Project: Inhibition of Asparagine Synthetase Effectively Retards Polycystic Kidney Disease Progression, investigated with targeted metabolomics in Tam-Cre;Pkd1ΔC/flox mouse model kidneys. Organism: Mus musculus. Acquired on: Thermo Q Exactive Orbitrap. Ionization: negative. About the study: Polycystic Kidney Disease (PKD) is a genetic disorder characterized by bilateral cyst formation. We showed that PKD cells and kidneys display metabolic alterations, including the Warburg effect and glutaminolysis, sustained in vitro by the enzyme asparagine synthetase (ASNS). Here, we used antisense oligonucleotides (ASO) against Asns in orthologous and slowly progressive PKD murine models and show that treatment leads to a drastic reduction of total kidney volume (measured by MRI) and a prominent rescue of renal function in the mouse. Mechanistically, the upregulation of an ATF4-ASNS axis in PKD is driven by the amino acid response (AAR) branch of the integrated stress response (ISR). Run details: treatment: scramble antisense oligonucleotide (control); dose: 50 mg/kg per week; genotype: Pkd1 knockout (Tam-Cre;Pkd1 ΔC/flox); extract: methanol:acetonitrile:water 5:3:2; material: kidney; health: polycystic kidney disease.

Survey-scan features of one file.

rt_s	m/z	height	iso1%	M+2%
152	477.282	7.6e4	-	-
152	405.286	7.4e4	-	-
152	168.989	6.8e4	-	-
152	538.377	6.5e4	-	-
152	136.863	1.7e5	-	-
152	389.288	1.5e5	-	-
152	871.534	3.2e5	62	-
152	501.282	2.4e5	-	-
152	738.481	6.0e4	-	-
153	99.926	3.2e5	-	-
153	627.539	1.5e5	48	-
153	160.937	1.3e5	-	-
153	97.066	8.7e4	-	-
153	227.015	8.3e4	-	-
153	569.329	7.8e4	-	-
153	614.563	6.9e4	-	-
153	445.336	6.5e4	-	-
153	343.268	6.1e4	-	-
153	383.317	1.4e5	-	-
153	361.260	1.2e5	-	-
153	687.578	1.1e5	49	-
153	389.281	1.0e5	-	-
153	112.988	8.0e4	-	-
153	390.330	9.7e4	-	-
153	849.565	7.1e4	-	-
153	521.387	6.8e4	-	-
153	201.113	5.9e4	-	-
153	339.291	3.2e5	-	-
153	101.062	6.7e4	-	-
153	778.502	5.5e4	-	-
154	187.098	1.6e5	-	-
154	443.302	1.1e5	-	-
154	122.976	1.1e5	-	-
154	375.280	1.1e5	-	-
154	680.478	7.9e4	-	-
154	160.937	1.1e5	-	-
154	792.531	1.1e5	-	-
154	217.072	9.4e4	-	-
154	229.108	8.4e4	-	-
154	437.291	2.0e5	-	-
154	718.482	1.6e5	-	-
154	157.051	1.6e5	-	-
154	712.491	1.1e5	73	-
154	819.518	7.2e4	-	-
154	397.254	7.1e4	-	-
154	143.035	6.4e4	-	-
154	169.051	6.0e4	-	-
154	750.537	5.8e4	-	-
154	83.025	4.7e5	-	-
154	385.100	3.3e5	-	-
154	325.079	3.0e5	-	-
154	185.118	7.8e4	-	-
154	389.247	7.0e4	-	-
154	99.020	6.6e4	-	-
154	369.268	5.5e4	-	-
155	101.062	3.4e5	-	-
155	389.340	1.2e5	-	-
155	413.291	8.1e4	-	-
155	301.129	6.7e4	-	-
155	418.299	6.6e4	-	-
155	633.438	2.1e5	50	-
155	698.287	1.3e5	-	-
155	173.082	1.2e5	-	-
155	200.986	6.3e4	-	-
155	801.625	4.0e5	54	19
155	695.312	3.8e5	37	-
155	171.103	2.6e5	-	-
155	753.227	1.7e5	-	-
155	671.268	1.5e5	-	-
155	681.296	1.1e5	-	-
155	693.404	8.1e4	-	-
155	735.480	7.9e4	-	-
155	261.985	7.1e4	-	-
155	174.049	6.2e4	-	-
155	655.473	4.1e5	38	-
155	912.559	4.0e5	-	-
155	283.243	2.8e5	-	-
155	160.937	1.7e5	-	-
155	735.506	1.4e5	-	-
155	73.059	1.4e5	-	-
155	72.993	9.9e4	-	-
155	457.317	8.5e4	-	-
156	423.221	1.4e5	-	-
156	355.285	9.1e4	-	-
156	119.035	7.7e4	-	-
156	143.108	7.2e4	-	-
156	156.912	5.8e4	-	-
156	237.099	5.6e4	-	-
156	795.518	2.9e5	-	-
156	569.497	2.5e5	48	-
156	101.173	2.1e5	-	-
156	136.863	1.5e5	-	-
156	913.562	9.7e4	-	-
156	571.349	9.5e4	-	-
156	85.501	7.8e4	-	-
156	241.108	6.4e4	-	-
156	101.285	6.3e4	-	-
156	145.965	5.8e4	-	-
156	276.030	5.5e4	-	-
157	160.937	1.4e5	-	-
